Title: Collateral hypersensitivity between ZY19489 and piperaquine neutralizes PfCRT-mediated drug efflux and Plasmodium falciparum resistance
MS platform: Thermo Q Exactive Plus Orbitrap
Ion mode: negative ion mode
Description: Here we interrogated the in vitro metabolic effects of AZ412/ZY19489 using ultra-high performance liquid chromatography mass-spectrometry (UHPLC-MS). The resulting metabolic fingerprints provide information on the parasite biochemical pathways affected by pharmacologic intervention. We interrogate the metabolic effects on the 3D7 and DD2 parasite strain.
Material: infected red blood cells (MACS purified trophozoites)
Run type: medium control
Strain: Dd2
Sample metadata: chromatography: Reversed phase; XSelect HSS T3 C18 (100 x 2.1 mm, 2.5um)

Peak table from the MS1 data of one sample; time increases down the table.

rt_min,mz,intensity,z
20.51,461.303,2.6e5,-
20.51,390.262,2.0e5,-
20.51,474.263,1.4e5,-
20.51,383.329,1.2e5,-
20.51,370.344,1.2e5,-
20.51,392.259,1.2e5,-
20.52,334.239,4.1e5,1
20.52,371.292,2.8e5,1
20.52,437.339,1.7e5,-
20.52,407.269,1.3e5,-
20.52,360.219,1.3e5,-
20.52,495.454,1.1e5,-
20.52,277.181,1.0e5,-
20.52,401.281,8.1e4,-
20.52,630.560,8.0e4,-
20.52,346.224,7.8e4,-
20.52,410.303,7.7e4,-
20.52,426.323,7.7e4,-
20.52,384.232,7.6e4,-
20.52,417.289,7.3e4,-
20.52,416.266,6.8e4,-
20.52,444.309,6.6e4,-
20.53,443.386,2.0e5,1
20.53,305.176,1.3e5,-
20.55,416.302,1.2e5,-
20.55,408.259,9.9e4,-
20.55,433.248,8.8e4,-
20.56,422.292,2.1e5,1
20.56,297.255,7.8e4,-
20.56,436.319,7.5e4,-
20.56,339.302,6.6e4,-
20.57,262.182,4.5e5,1
20.57,333.232,2.4e5,-
20.57,466.366,1.7e5,-
20.57,335.229,8.1e4,-
20.57,398.275,7.1e4,-
20.57,438.359,6.7e4,-
20.57,484.449,6.7e4,-
20.58,354.266,4.9e5,1
20.58,375.243,4.3e5,1
20.58,269.212,3.9e5,1
20.58,385.272,3.8e5,1
20.58,465.334,3.8e5,1
20.58,307.159,3.2e5,-
20.58,420.276,3.1e5,1
20.58,441.290,1.9e5,1
20.58,298.239,1.8e5,-
20.58,339.266,1.5e5,-
20.58,443.313,1.1e5,-
20.58,417.298,8.0e4,-
20.58,430.301,7.8e4,-
20.58,337.323,7.8e4,-
20.58,315.254,7.0e4,-
20.58,391.301,6.6e4,-
20.58,407.250,6.6e4,-
20.59,465.298,4.2e5,1
20.59,393.295,2.1e5,-
20.59,441.253,1.1e5,-
20.59,457.329,9.7e4,-
20.61,336.255,2.7e5,1
20.61,458.269,1.2e5,-
20.61,364.262,7.7e4,-
20.61,694.958,7.0e4,-
20.62,422.340,2.2e5,1
20.62,424.344,2.1e5,1
20.62,482.313,1.0e5,-
20.63,335.211,2.9e5,1
20.63,441.407,1.8e5,1
20.63,328.286,1.5e5,-
20.63,413.375,1.3e5,-
20.63,579.475,1.1e5,-
20.63,481.365,9.4e4,-
20.63,353.318,6.6e4,-
20.64,426.243,2.0e5,1
20.64,374.234,1.8e5,1
20.64,385.345,1.8e5,-
20.64,333.227,1.5e5,-
20.64,384.277,1.4e5,-
20.64,405.312,1.4e5,-
20.64,267.197,9.0e4,-
20.64,375.279,8.6e4,-
20.64,552.475,6.9e4,-
20.65,362.235,4.1e5,1
20.65,464.302,3.9e5,1
20.65,368.245,3.7e5,1
20.65,405.277,2.3e5,-
20.65,297.153,2.0e5,-
20.65,467.277,1.9e5,-
20.65,352.214,7.9e4,-
20.65,449.352,7.6e4,-
20.65,675.573,6.9e4,-
20.65,410.364,6.5e4,-
20.66,313.181,7.6e4,-
20.67,254.249,1.6e5,-
20.67,254.176,1.6e5,-
20.68,266.213,3.9e5,1
20.68,393.349,3.0e5,1
20.68,414.334,7.9e4,-
20.70,398.311,9.8e4,-
20.70,537.392,7.7e4,-
20.71,433.308,4.8e5,1
20.71,425.339,4.0e5,1
20.71,378.229,2.6e5,1
20.71,407.292,2.6e5,1
20.71,401.258,2.4e5,-
20.71,493.329,1.7e5,1
20.71,469.284,1.7e5,1
20.71,373.263,1.2e5,-
20.71,320.200,8.8e4,-
20.71,334.203,8.7e4,-
20.71,426.287,6.5e4,-
20.72,554.527,2.3e5,1
20.72,475.318,1.8e5,1
20.72,362.271,1.7e5,-
20.72,366.266,1.5e5,-
20.72,345.240,1.0e5,-
20.72,372.240,7.6e4,-
20.72,403.255,6.6e4,-
20.73,359.256,6.6e5,1
20.73,365.282,5.4e5,1
20.73,305.176,3.1e5,1
20.73,494.397,1.2e5,-
20.73,290.177,1.2e5,-
20.73,400.307,9.5e4,-
20.73,374.247,9.0e4,-
20.73,437.376,8.4e4,-
20.73,407.365,7.5e4,-
20.74,460.308,2.6e5,1
20.74,441.370,1.9e5,1
20.74,403.274,1.4e5,-
20.74,400.285,9.3e4,-
20.74,436.263,8.1e4,-
20.75,256.192,1.7e5,-
20.76,439.274,3.2e5,1
20.76,271.228,2.9e5,1
20.76,688.494,2.0e5,-
20.76,747.520,1.3e5,1
20.76,263.166,8.3e4,-
20.76,535.376,8.2e4,-
20.76,414.242,8.2e4,-
20.76,399.360,7.7e4,-
20.76,416.322,6.8e4,-
20.76,407.250,6.8e4,-
20.77,479.313,2.3e5,1
20.77,391.277,1.3e5,-
20.77,314.271,1.1e5,-
20.77,507.344,8.5e4,-
20.78,468.345,7.5e4,-
20.79,446.275,2.5e5,1
20.79,344.224,1.6e5,-
20.79,453.290,1.2e5,-
20.79,433.248,9.8e4,-
20.79,346.260,9.7e4,-
20.79,672.525,7.8e4,-
20.79,512.287,6.8e4,-
20.80,477.334,2.5e5,1
20.80,322.239,1.9e5,1
20.80,433.321,1.2e5,-
20.80,445.278,1.2e5,-
20.80,480.297,8.2e4,-
20.80,365.318,7.4e4,-
20.80,488.243,7.2e4,-
20.80,503.313,7.1e4,-
20.80,859.536,6.9e4,-
20.81,481.402,6.6e5,1
20.81,323.235,2.3e5,1
20.81,387.324,1.3e5,-
20.82,452.303,4.2e5,1
20.82,401.303,2.8e5,1
20.82,438.287,2.4e5,1
20.82,377.295,1.5e5,-
20.82,456.253,1.0e5,-
20.82,455.277,9.0e4,-
20.82,689.497,8.9e4,-
20.82,261.197,8.6e4,-
20.82,382.297,6.8e4,-
20.83,428.258,6.5e5,1
20.83,451.355,1.4e5,-
20.83,332.260,9.3e4,-
20.84,392.245,1.9e5,-
20.84,403.238,1.9e5,-
20.84,391.278,1.5e5,1
20.84,297.244,1.0e5,-
20.84,329.245,8.9e4,-
20.84,556.434,7.1e4,-
20.84,468.297,6.7e4,-
20.85,414.306,2.7e5,-
20.85,452.339,1.9e5,1
20.85,439.355,1.8e5,1
20.85,429.326,1.7e5,-
20.85,460.248,1.5e5,-
20.85,370.260,1.5e5,-
20.85,440.314,1.5e5,-
20.85,420.360,1.4e5,-
20.85,393.312,1.1e5,-
20.85,489.334,1.1e5,-
20.85,430.329,8.5e4,-
20.85,476.291,8.0e4,-
20.85,400.271,7.6e4,-
20.85,519.345,7.5e4,-
20.86,353.282,4.2e5,1
20.86,252.161,2.4e5,-
20.86,457.285,2.1e5,1
20.86,498.428,1.6e5,1
20.86,367.297,1.1e5,-
20.86,413.267,9.7e4,-
20.86,333.255,8.7e4,-
20.86,428.313,6.8e4,-
20.86,391.257,6.6e4,-
20.86,532.389,6.5e4,-
20.87,449.303,5.1e5,1
20.87,385.345,3.8e5,1
20.87,360.240,2.8e5,1
20.87,485.279,2.1e5,1
20.87,269.224,8.8e4,-
20.88,348.255,4.8e5,1
20.88,523.376,4.5e5,1
20.88,328.250,3.5e5,1
20.89,404.281,4.2e5,1
20.89,390.339,1.4e5,1
20.89,309.175,5.1e5,1
20.89,464.302,4.1e5,1
20.89,440.258,2.9e5,-
20.89,484.412,2.0e5,1
20.89,372.232,1.5e5,-
20.89,410.211,7.8e4,-
20.89,430.301,7.2e4,-
20.90,414.334,4.3e5,1
20.90,354.313,1.1e5,-
20.90,388.227,1.1e5,-
20.91,455.386,5.0e5,1
20.91,450.287,2.5e5,1
20.91,361.263,2.0e5,-
20.91,390.290,1.9e5,-
20.91,369.313,1.3e5,-
20.91,362.247,1.2e5,-
20.91,372.276,1.1e5,-
20.92,357.277,3.6e5,1
20.92,433.357,2.6e5,1
20.92,426.243,1.8e5,1
20.92,469.438,9.7e4,-
20.92,372.255,7.0e4,-
20.92,397.380,6.8e4,-
20.93,368.245,2.2e5,1
20.93,379.297,1.3e5,-
20.93,262.181,1.3e5,-
20.94,279.164,4.0e5,1
20.94,419.292,3.9e5,1
20.94,430.281,3.4e5,1
20.94,467.386,1.6e5,1
20.94,414.287,1.4e5,-
20.94,415.355,1.2e5,-
20.94,406.237,9.8e4,-
20.94,473.360,7.6e4,-
20.95,321.175,1.1e5,-
20.95,491.350,1.1e5,-
20.95,361.271,7.8e4,-
20.96,354.266,4.2e5,1
20.96,357.240,2.0e5,-
20.96,469.402,1.8e5,1
20.96,475.393,7.0e4,-
20.97,379.261,2.1e5,1
20.97,547.358,1.6e5,-
20.97,439.282,1.5e5,-
20.97,546.362,9.3e4,-
20.97,279.197,7.9e4,-
20.98,413.376,3.1e5,1
20.98,258.208,2.9e5,1
20.98,383.293,1.8e5,-
20.98,364.233,7.0e4,-
20.99,397.307,4.7e5,1
20.99,337.287,3.6e5,1
20.99,481.329,3.1e5,1
20.99,459.300,2.1e5,1
20.99,373.263,2.0e5,-
21.00,389.246,1.6e5,-
21.00,458.269,9.9e4,-
21.01,311.169,6.4e5,1
21.01,293.187,3.4e5,1
21.01,309.219,2.6e5,1
21.01,421.381,1.7e5,1
21.01,466.366,9.1e4,-
21.01,630.524,7.6e4,-
21.01,283.228,6.7e4,-
21.02,439.318,3.6e5,1
21.02,471.300,3.4e5,1
21.02,345.196,8.3e4,-
21.03,334.239,4.7e5,1
21.03,485.280,3.6e5,1
21.03,441.370,2.5e5,1
21.03,269.213,1.7e5,-
21.03,258.150,7.6e4,-
21.04,568.507,6.5e5,1
21.04,390.249,5.2e5,1
21.04,483.345,4.1e5,-
21.04,353.201,3.0e5,1
21.04,389.253,2.2e5,-
21.04,346.240,2.2e5,-
21.04,528.475,1.9e5,1
21.04,616.499,1.8e5,1
21.04,431.305,1.7e5,1
21.04,374.234,1.7e5,-
21.04,380.282,1.6e5,-
21.04,435.324,1.3e5,-
21.04,410.292,1.1e5,-
21.04,410.211,1.0e5,-
21.04,467.277,1.0e5,-
21.04,512.298,8.9e4,-
21.04,479.350,8.5e4,-
21.04,554.491,8.3e4,-
21.04,514.459,7.5e4,-
21.04,470.360,7.4e4,-
21.04,290.224,7.3e4,-
21.04,439.391,7.3e4,-
21.04,366.227,7.1e4,-
21.04,381.350,6.6e4,-
21.04,415.274,6.6e4,-
21.05,272.166,7.7e4,-
21.06,464.302,5.1e5,1
21.06,424.344,4.5e5,1
21.06,391.277,8.3e4,-
21.07,455.350,3.0e5,1
21.07,452.303,2.9e5,1
21.07,455.277,7.0e4,-
21.07,521.360,6.8e4,-
21.08,428.258,3.1e5,1
21.08,411.360,1.4e5,1
21.08,387.288,1.3e5,-
21.08,469.329,1.2e5,-
21.08,405.290,8.2e4,-
21.09,421.308,6.2e5,1
21.09,359.256,3.5e5,1
21.09,392.245,3.2e5,1
21.09,360.219,2.9e5,1
21.09,403.297,1.8e5,-
21.09,319.228,1.5e5,-
21.09,269.224,1.0e5,-
21.09,414.315,8.6e4,-
21.09,408.240,7.8e4,-
21.09,391.277,7.8e4,-
21.09,313.239,7.3e4,-
21.09,363.243,7.1e4,-
21.09,310.239,6.9e4,-
21.10,279.197,7.0e4,-
21.10,324.255,7.0e4,-
21.10,329.245,6.9e4,-
21.11,445.308,1.5e5,-
21.11,447.325,8.6e4,-
21.11,476.260,7.1e4,-
21.12,391.279,8.9e4,-
21.12,510.428,8.6e4,-
21.12,419.269,7.0e4,-
21.12,360.255,6.7e4,-
21.13,455.423,3.0e5,1
21.13,474.264,2.8e5,-
21.13,407.329,2.2e5,1
21.13,428.314,1.5e5,-
21.13,441.290,1.2e5,-
21.13,382.297,1.0e5,-
21.13,449.352,7.7e4,-
21.14,402.266,1.6e5,-
21.14,503.350,9.0e4,-
21.15,458.317,1.7e5,-
21.15,334.287,1.5e5,-
21.15,397.227,1.4e5,-
21.15,554.527,1.4e5,1
21.15,409.344,1.1e5,-
21.15,377.326,7.6e4,-
21.15,364.262,7.3e4,-
21.16,475.262,3.4e5,1
21.16,336.219,1.0e5,-
21.17,250.145,4.0e5,1
21.17,482.361,1.9e5,1
21.17,333.208,1.6e5,-
21.17,473.396,1.2e5,-
21.17,477.317,1.2e5,-
21.17,342.266,1.1e5,-
21.18,421.228,1.6e5,-
21.18,275.166,1.5e5,-
21.18,703.568,1.2e5,1
21.18,359.235,1.1e5,-
21.18,410.365,8.5e4,-
21.18,263.213,7.9e4,-
21.19,596.575,5.8e5,1
21.19,443.305,2.1e5,1
21.19,347.235,1.4e5,-
21.19,468.353,1.3e5,-
21.19,258.208,1.3e5,-
21.19,362.271,1.1e5,-
21.19,658.593,7.2e4,-
21.19,374.247,7.2e4,-
21.21,433.357,4.1e5,1
21.21,455.269,1.4e5,1
21.21,610.590,7.5e4,-
21.21,861.552,7.0e4,-
21.22,269.213,1.9e5,-
21.22,305.213,1.7e5,1
21.22,390.339,1.3e5,-
21.22,441.254,8.6e4,-
21.22,290.213,7.7e4,-
